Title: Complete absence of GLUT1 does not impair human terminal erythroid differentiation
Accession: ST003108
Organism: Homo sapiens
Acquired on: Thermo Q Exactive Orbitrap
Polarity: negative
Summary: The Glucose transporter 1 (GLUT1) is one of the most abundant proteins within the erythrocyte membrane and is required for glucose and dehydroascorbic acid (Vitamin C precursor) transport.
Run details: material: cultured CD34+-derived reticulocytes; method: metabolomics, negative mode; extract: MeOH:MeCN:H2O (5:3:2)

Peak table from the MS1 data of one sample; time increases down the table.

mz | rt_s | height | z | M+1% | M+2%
351.203 | 70 | 1.7e3 | - | - | -
178.972 | 70 | 1.6e3 | - | - | -
211.039 | 70 | 1.6e3 | - | - | -
91.020 | 71 | 1.2e4 | - | - | -
78.957 | 71 | 8.5e3 | - | - | -
232.059 | 71 | 2.8e3 | - | - | -
377.004 | 71 | 1.9e3 | - | - | -
445.085 | 71 | 1.5e3 | - | - | -
145.948 | 71 | 1.5e3 | - | - | -
112.003 | 71 | 1.3e3 | - | - | -
164.071 | 71 | 1.8e4 | - | - | -
216.017 | 71 | 2.8e3 | - | - | -
310.878 | 71 | 2.7e3 | - | - | -
87.044 | 71 | 1.4e3 | - | - | -
260.849 | 72 | 2.6e3 | - | - | -
522.083 | 72 | 1.9e3 | - | - | -
178.887 | 72 | 1.9e3 | - | - | -
200.889 | 72 | 1.4e3 | - | - | -
141.070 | 72 | 1.3e3 | - | - | -
134.972 | 73 | 4.4e3 | - | - | -
387.097 | 73 | 1.6e3 | - | - | -
270.942 | 73 | 1.4e3 | - | - | -
123.055 | 73 | 1.3e3 | - | - | -
162.954 | 73 | 1.3e3 | - | - | -
108.020 | 73 | 2.3e3 | - | - | -
236.887 | 73 | 1.6e3 | - | - | -
176.969 | 73 | 1.5e3 | - | - | -
118.925 | 74 | 4.5e3 | - | - | -
137.023 | 74 | 2.1e4 | - | - | -
671.100 | 74 | 2.1e3 | - | - | -
280.843 | 74 | 1.8e3 | - | - | -
113.034 | 74 | 1.5e3 | - | - | -
171.065 | 74 | 1.4e3 | - | - | -
509.119 | 74 | 1.3e3 | - | - | -
307.112 | 75 | 2.6e3 | - | - | -
74.989 | 75 | 1.6e3 | - | - | -
212.842 | 75 | 1.4e3 | - | - | -
657.158 | 75 | 1.8e3 | - | - | -
132.945 | 76 | 1.7e3 | - | - | -
134.023 | 76 | 1.5e3 | - | - | -
214.939 | 76 | 1.5e3 | - | - | -
640.128 | 76 | 2.3e3 | - | - | -
154.883 | 76 | 2.0e3 | - | - | -
180.965 | 76 | 1.8e3 | - | - | -
240.945 | 76 | 1.5e3 | - | - | -
162.939 | 76 | 1.4e3 | - | - | -
216.853 | 77 | 2.2e3 | - | - | -
236.992 | 77 | 1.3e3 | - | - | -
192.957 | 77 | 1.3e3 | - | - | -
154.927 | 78 | 2.6e3 | - | - | -
140.985 | 78 | 2.0e3 | - | - | -
132.944 | 78 | 1.8e3 | - | - | -
198.970 | 78 | 1.7e3 | - | - | -
178.948 | 78 | 1.5e3 | - | - | -
101.059 | 78 | 7.0e3 | - | - | -
242.872 | 78 | 2.4e3 | - | - | -
817.157 | 78 | 1.4e3 | - | - | -
191.107 | 78 | 1.4e3 | - | - | -
278.903 | 78 | 1.4e3 | - | - | -
146.995 | 79 | 1.9e3 | - | - | -
93.000 | 79 | 1.6e3 | - | - | -
96.921 | 79 | 1.4e3 | - | - | -
256.927 | 80 | 3.4e3 | - | - | -
108.044 | 80 | 1.6e3 | - | - | -
118.965 | 80 | 7.0e3 | - | - | -
161.893 | 80 | 6.8e3 | - | - | -
158.892 | 80 | 5.8e3 | - | - | -
150.001 | 80 | 2.1e3 | - | - | -
111.044 | 80 | 1.7e3 | - | - | -
96.976 | 80 | 1.7e3 | - | - | -
172.889 | 80 | 1.5e3 | - | - | -
99.044 | 80 | 1.4e3 | - | - | -
137.023 | 81 | 4.0e4 | 1 | 9 | -
146.960 | 81 | 2.2e4 | - | - | -
162.892 | 81 | 1.5e4 | - | - | -
160.892 | 81 | 1.1e4 | - | - | -
159.893 | 81 | 1.0e4 | - | - | -
78.957 | 81 | 9.3e3 | - | - | -
164.894 | 81 | 6.4e3 | - | - | -
99.924 | 81 | 5.8e3 | - | - | -
134.972 | 81 | 5.7e3 | - | - | -
118.925 | 81 | 4.7e3 | - | - | -
132.980 | 81 | 4.5e3 | - | - | -
195.905 | 81 | 4.3e3 | - | - | -
100.984 | 81 | 4.3e3 | - | - | -
93.033 | 81 | 2.4e3 | - | - | -
132.945 | 81 | 2.0e3 | - | - | -
149.060 | 81 | 2.0e3 | - | - | -
88.986 | 81 | 1.8e3 | - | - | -
230.045 | 81 | 1.8e3 | - | - | -
159.938 | 81 | 1.8e3 | - | - | -
113.925 | 81 | 1.8e3 | - | - | -
98.970 | 81 | 1.6e3 | - | - | -
120.895 | 81 | 1.4e3 | - | - | -
118.040 | 81 | 1.4e3 | - | - | -
153.091 | 81 | 1.4e3 | - | - | -
145.031 | 81 | 1.3e3 | - | - | -
272.860 | 81 | 1.3e3 | - | - | -
238.870 | 82 | 3.3e3 | - | - | -
237.871 | 82 | 3.0e3 | - | - | -
240.064 | 82 | 2.4e3 | - | - | -
110.897 | 82 | 1.6e3 | - | - | -
159.981 | 82 | 1.4e3 | - | - | -
127.050 | 82 | 1.3e3 | - | - | -
156.894 | 83 | 9.5e3 | - | - | -
176.935 | 83 | 2.4e3 | - | - | -
181.008 | 83 | 1.8e3 | - | - | -
178.858 | 83 | 1.6e3 | - | - | -
342.883 | 83 | 1.6e3 | - | - | -
186.113 | 83 | 3.0e3 | - | - | -
234.872 | 83 | 2.8e3 | - | - | -
180.951 | 83 | 2.3e3 | - | - | -
230.947 | 83 | 1.3e3 | - | - | -
201.112 | 84 | 1.5e3 | - | - | -
338.988 | 85 | 2.2e3 | - | - | -
250.144 | 85 | 2.2e3 | - | - | -
387.097 | 85 | 1.3e3 | - | - | -
284.267 | 86 | 1.8e3 | - | - | -
222.915 | 86 | 1.6e3 | - | - | -
162.959 | 87 | 9.0e3 | - | - | -
178.902 | 87 | 2.4e3 | - | - | -
173.956 | 87 | 1.6e3 | - | - | -
83.049 | 87 | 1.4e3 | - | - | -
115.050 | 87 | 1.4e3 | - | - | -
111.007 | 87 | 3.0e3 | - | - | -
196.905 | 87 | 1.9e3 | - | - | -
96.921 | 87 | 1.5e3 | - | - | -
184.915 | 87 | 1.5e3 | - | - | -
192.957 | 87 | 1.4e3 | - | - | -
236.870 | 88 | 2.2e3 | - | - | -
597.120 | 88 | 1.5e3 | - | - | -
302.864 | 88 | 1.5e3 | - | - | -
178.858 | 88 | 1.5e3 | - | - | -
96.975 | 88 | 2.0e3 | - | - | -
304.906 | 88 | 1.6e3 | - | - | -
138.889 | 88 | 1.4e3 | - | - | -
132.944 | 88 | 1.3e3 | - | - | -
240.064 | 89 | 3.4e3 | - | - | -
216.017 | 89 | 3.0e3 | - | - | -
804.107 | 89 | 2.1e3 | 1 | 61 | -
803.196 | 89 | 2.0e3 | - | - | -
182.922 | 89 | 1.6e3 | - | - | -
78.917 | 89 | 5.5e3 | - | - | -
445.085 | 89 | 2.0e3 | - | - | -
298.046 | 89 | 2.0e3 | - | - | -
112.003 | 89 | 1.9e3 | - | - | -
123.055 | 89 | 1.7e3 | - | - | -
685.171 | 89 | 1.4e3 | - | - | -
163.060 | 90 | 1.7e3 | - | - | -
113.925 | 90 | 1.4e3 | - | - | -
299.044 | 90 | 1.4e3 | - | - | -
149.936 | 90 | 1.4e3 | - | - | -
132.899 | 90 | 6.1e3 | - | - | -
134.972 | 90 | 4.6e3 | - | - | -
656.160 | 90 | 2.4e3 | - | - | -
151.888 | 90 | 1.7e3 | - | - | -
149.071 | 90 | 1.7e3 | - | - | -
354.904 | 90 | 1.5e3 | - | - | -
108.900 | 90 | 1.3e3 | - | - | -
102.955 | 91 | 1.4e4 | - | - | -
156.894 | 91 | 8.8e3 | - | - | -
90.970 | 91 | 5.5e3 | - | - | -
118.929 | 91 | 2.4e3 | - | - | -
76.957 | 91 | 2.1e3 | - | - | -
74.992 | 91 | 3.4e3 | - | - | -
350.870 | 91 | 1.9e3 | - | - | -
522.083 | 91 | 1.8e3 | - | - | -
159.981 | 91 | 1.4e3 | - | - | -
180.925 | 92 | 5.7e3 | - | - | -
222.976 | 92 | 5.4e3 | - | - | -
208.061 | 92 | 3.6e3 | - | - | -
213.055 | 92 | 2.1e3 | - | - | -
246.981 | 92 | 2.1e3 | - | - | -
150.961 | 92 | 1.8e3 | - | - | -
156.998 | 92 | 1.6e3 | - | - | -
246.897 | 92 | 1.6e3 | - | - | -
236.887 | 92 | 1.5e3 | - | - | -
278.845 | 92 | 1.4e3 | - | - | -
91.027 | 92 | 1.3e3 | - | - | -
204.970 | 92 | 5.2e3 | - | - | -
118.925 | 92 | 4.6e3 | - | - | -
85.003 | 92 | 2.1e3 | - | - | -
171.011 | 92 | 2.1e3 | - | - | -
128.979 | 92 | 1.5e3 | - | - | -
201.905 | 92 | 1.3e3 | - | - | -
155.045 | 92 | 1.3e3 | - | - | -
641.126 | 93 | 2.3e3 | - | - | -
228.931 | 94 | 4.7e3 | - | - | -
683.172 | 94 | 3.0e3 | - | - | -
108.020 | 94 | 1.8e3 | - | - | -
316.890 | 94 | 1.6e3 | - | - | -
274.932 | 94 | 1.4e3 | - | - | -
684.173 | 94 | 2.2e3 | - | - | -
220.913 | 94 | 1.5e3 | - | - | -
730.179 | 95 | 3.3e3 | - | - | -
238.094 | 95 | 2.4e3 | - | - | -
147.019 | 95 | 2.0e3 | - | - | -
96.008 | 95 | 1.8e3 | - | - | -
186.063 | 95 | 1.5e3 | - | - | -
523.080 | 95 | 1.5e3 | - | - | -
509.119 | 95 | 1.4e3 | - | - | -
234.975 | 95 | 3.8e3 | - | - | -
125.023 | 95 | 1.8e3 | - | - | -
181.008 | 95 | 1.6e3 | - | - | -
141.029 | 95 | 1.5e3 | - | - | -
177.859 | 96 | 1.9e3 | - | - | -
445.084 | 96 | 1.7e3 | - | - | -
789.144 | 96 | 1.7e3 | - | - | -
174.997 | 96 | 1.4e3 | - | - | -
95.979 | 96 | 3.0e3 | - | - | -
449.043 | 96 | 2.5e3 | - | - | -
180.965 | 96 | 2.3e3 | - | - | -
147.027 | 96 | 2.2e3 | - | - | -
241.180 | 96 | 1.9e3 | - | - | -
222.955 | 96 | 1.8e3 | - | - | -
272.860 | 96 | 1.5e3 | - | - | -
230.045 | 96 | 1.3e3 | - | - | -
240.945 | 96 | 1.3e3 | - | - | -
136.890 | 97 | 4.0e4 | - | - | -
84.989 | 97 | 3.0e4 | - | - | -
150.888 | 97 | 1.8e4 | - | - | -
135.893 | 97 | 1.6e4 | - | - | -
144.998 | 97 | 1.5e4 | - | - | -
152.885 | 97 | 6.9e3 | - | - | -
118.898 | 97 | 5.8e3 | - | - | -
132.922 | 97 | 5.7e3 | - | - | -
158.892 | 97 | 5.5e3 | - | - | -
137.890 | 97 | 5.2e3 | - | - | -
159.029 | 97 | 3.5e3 | - | - | -
84.027 | 97 | 3.0e3 | - | - | -
86.023 | 97 | 2.9e3 | - | - | -
120.895 | 97 | 2.4e3 | - | - | -
305.079 | 97 | 2.4e3 | - | - | -
138.889 | 97 | 2.2e3 | - | - | -
176.969 | 97 | 1.9e3 | - | - | -
228.030 | 97 | 1.8e3 | - | - | -
316.927 | 97 | 1.8e3 | - | - | -
184.047 | 97 | 1.7e3 | - | - | -
155.001 | 97 | 1.6e3 | - | - | -
110.035 | 97 | 1.5e3 | - | - | -
192.964 | 97 | 1.5e3 | - | - | -
187.888 | 97 | 1.4e3 | - | - | -
112.998 | 97 | 1.4e3 | - | - | -
100.963 | 97 | 5.4e3 | - | - | -
162.933 | 97 | 5.4e3 | - | - | -
159.014 | 97 | 5.1e3 | - | - | -
596.101 | 97 | 3.9e3 | - | - | -
89.924 | 97 | 3.2e3 | - | - | -
250.145 | 97 | 2.3e3 | - | - | -
508.122 | 97 | 2.3e3 | - | - | -
214.948 | 97 | 2.1e3 | - | - | -
130.956 | 97 | 2.0e3 | - | - | -
82.028 | 97 | 2.0e3 | - | - | -
236.971 | 97 | 1.9e3 | - | - | -
302.911 | 97 | 1.7e3 | - | - | -
108.922 | 97 | 1.7e3 | - | - | -
178.858 | 97 | 1.7e3 | - | - | -
220.965 | 97 | 1.6e3 | - | - | -
300.953 | 97 | 1.5e3 | - | - | -
668.142 | 97 | 1.5e3 | - | - | -
116.070 | 97 | 1.4e3 | - | - | -
170.045 | 97 | 1.3e3 | - | - | -
217.002 | 98 | 3.3e3 | - | - | -
118.040 | 98 | 1.6e3 | - | - | -
132.980 | 98 | 5.3e3 | - | - | -
143.990 | 98 | 3.7e3 | - | - | -
123.007 | 98 | 2.7e3 | - | - | -
120.953 | 98 | 2.5e3 | - | - | -
224.032 | 98 | 2.3e3 | - | - | -
210.958 | 98 | 2.2e3 | - | - | -
236.992 | 98 | 2.1e3 | - | - | -
196.868 | 98 | 1.8e3 | - | - | -
198.970 | 98 | 1.7e3 | - | - | -
130.982 | 99 | 3.2e4 | - | - | -
146.960 | 99 | 2.7e4 | - | - | -
202.987 | 99 | 1.2e4 | - | - | -
90.932 | 99 | 1.2e4 | - | - | -
68.013 | 99 | 8.2e3 | - | - | -
109.039 | 99 | 8.0e3 | - | - | -
102.987 | 99 | 6.8e3 | - | - | -
117.003 | 99 | 5.0e3 | - | - | -
68.994 | 99 | 4.7e3 | - | - | -
106.927 | 99 | 4.3e3 | - | - | -
72.991 | 99 | 3.3e3 | - | - | -
112.039 | 99 | 3.3e3 | - | - | -
130.086 | 99 | 3.1e3 | - | - | -
130.050 | 99 | 2.7e3 | - | - | -
162.939 | 99 | 2.2e3 | - | - | -
129.018 | 99 | 2.2e3 | - | - | -
115.002 | 99 | 2.2e3 | - | - | -
213.185 | 99 | 2.2e3 | - | - | -
113.034 | 99 | 2.1e3 | - | - | -
108.044 | 99 | 2.1e3 | - | - | -
127.050 | 99 | 2.0e3 | - | - | -
88.002 | 99 | 1.9e3 | - | - | -
212.849 | 99 | 1.8e3 | - | - | -
115.050 | 99 | 1.7e3 | - | - | -
108.900 | 99 | 1.7e3 | - | - | -
197.003 | 99 | 1.5e3 | - | - | -
164.962 | 99 | 1.5e3 | - | - | -
150.909 | 99 | 1.5e3 | - | - | -
102.018 | 99 | 1.3e3 | - | - | -
201.025 | 99 | 6.2e3 | - | - | -
220.960 | 99 | 3.8e3 | - | - | -
178.948 | 99 | 2.2e3 | - | - | -
671.099 | 99 | 2.1e3 | - | - | -
180.859 | 99 | 1.6e3 | - | - | -
582.141 | 99 | 1.4e3 | - | - | -
189.006 | 100 | 3.6e3 | - | - | -
175.958 | 100 | 2.5e3 | - | - | -
381.107 | 100 | 1.5e4 | - | - | -
110.023 | 100 | 2.7e3 | - | - | -
242.943 | 100 | 2.6e3 | - | - | -
126.904 | 100 | 2.3e3 | - | - | -
149.023 | 100 | 1.7e3 | - | - | -
271.070 | 101 | 2.0e4 | - | - | -
167.070 | 101 | 1.6e4 | - | - | -
217.108 | 101 | 1.1e4 | - | - | -
210.077 | 101 | 1.0e4 | - | - | -
106.040 | 101 | 7.1e3 | - | - | -
165.018 | 101 | 6.7e3 | - | - | -
259.119 | 101 | 3.0e3 | - | - | -
157.086 | 101 | 5.2e4 | 1 | 9 | -
462.192 | 101 | 2.4e4 | - | - | -
145.086 | 101 | 1.8e4 | - | - | -
227.092 | 101 | 1.3e4 | - | - | -
200.128 | 101 | 1.3e4 | - | - | -
317.114 | 101 | 1.2e4 | - | - | -
199.097 | 101 | 1.0e4 | - | - | -
261.134 | 101 | 8.4e3 | - | - | -
254.103 | 101 | 8.4e3 | - | - | -
197.081 | 101 | 6.2e3 | - | - | -
215.092 | 101 | 5.8e3 | - | - | -
148.918 | 101 | 5.1e3 | - | - | -
179.034 | 101 | 5.0e3 | - | - | -
181.086 | 101 | 5.0e3 | - | - | -
132.980 | 101 | 4.7e3 | - | - | -
241.038 | 101 | 2.7e3 | - | - | -
162.954 | 101 | 2.2e3 | - | - | -
231.123 | 102 | 3.8e4 | - | - | -
215.128 | 102 | 2.8e4 | - | - | -
243.123 | 102 | 1.1e4 | - | - | -
287.150 | 102 | 8.8e3 | - | - | -
189.112 | 102 | 8.4e3 | - | - | -
192.928 | 102 | 8.3e3 | - | - | -
144.922 | 102 | 6.4e3 | - | - | -
273.134 | 102 | 5.6e3 | - | - | -
138.055 | 102 | 5.0e3 | - | - | -
131.983 | 102 | 4.4e3 | - | - | -
176.949 | 102 | 3.1e3 | - | - | -
87.018 | 102 | 2.8e3 | - | - | -
149.936 | 102 | 1.9e3 | - | - | -
167.107 | 102 | 5.6e4 | - | - | -
375.031 | 102 | 4.6e4 | - | - | -
183.004 | 102 | 4.5e4 | - | - | -
307.112 | 102 | 4.3e4 | 1 | 14 | -
306.076 | 102 | 4.0e4 | 1 | 13 | -
159.101 | 102 | 3.0e4 | - | - | -
183.102 | 102 | 2.5e4 | 1 | 11 | -
255.114 | 102 | 1.7e4 | - | - | -
213.113 | 102 | 1.6e4 | - | - | -
225.113 | 102 | 1.6e4 | - | - | -
160.938 | 102 | 1.4e4 | - | - | -
325.166 | 102 | 1.3e4 | - | - | -
146.922 | 102 | 1.2e4 | - | - | -
237.113 | 102 | 1.1e4 | - | - | -
166.050 | 102 | 1.1e4 | - | - | -
159.978 | 102 | 1.0e4 | - | - | -
510.188 | 102 | 8.4e3 | - | - | -
241.107 | 102 | 7.1e3 | - | - | -
255.123 | 102 | 6.9e3 | - | - | -
240.981 | 102 | 5.6e3 | - | - | -
165.091 | 102 | 5.5e3 | - | - | -
195.102 | 102 | 5.1e3 | - | - | -
329.114 | 102 | 5.1e3 | - | - | -
139.111 | 102 | 4.6e3 | - | - | -
203.128 | 102 | 3.8e3 | - | - | -
328.059 | 102 | 3.6e3 | - | - | -
162.930 | 102 | 2.9e3 | - | - | -
277.181 | 102 | 2.5e3 | - | - | -
145.999 | 102 | 1.9e3 | - | - | -
172.993 | 103 | 5.9e4 | 1 | 15 | 17
333.091 | 103 | 5.6e4 | - | - | -
174.955 | 103 | 5.4e4 | - | - | -
208.061 | 103 | 5.0e4 | - | - | -
167.019 | 103 | 4.1e4 | - | - | -
211.097 | 103 | 3.9e4 | 1 | 15 | -
188.971 | 103 | 3.7e4 | - | - | -
229.144 | 103 | 3.6e4 | - | - | -
164.071 | 103 | 3.5e4 | - | - | -
289.069 | 103 | 2.9e4 | - | - | -
177.091 | 103 | 1.9e4 | - | - | -
233.121 | 103 | 1.3e4 | - | - | -
301.166 | 103 | 1.1e4 | - | - | -
179.070 | 103 | 9.9e3 | - | - | -
257.139 | 103 | 9.5e3 | - | - | -
208.960 | 103 | 9.4e3 | - | - | -
209.118 | 103 | 8.7e3 | - | - | -
269.139 | 103 | 8.4e3 | - | - | -
185.081 | 103 | 7.8e3 | - | - | -
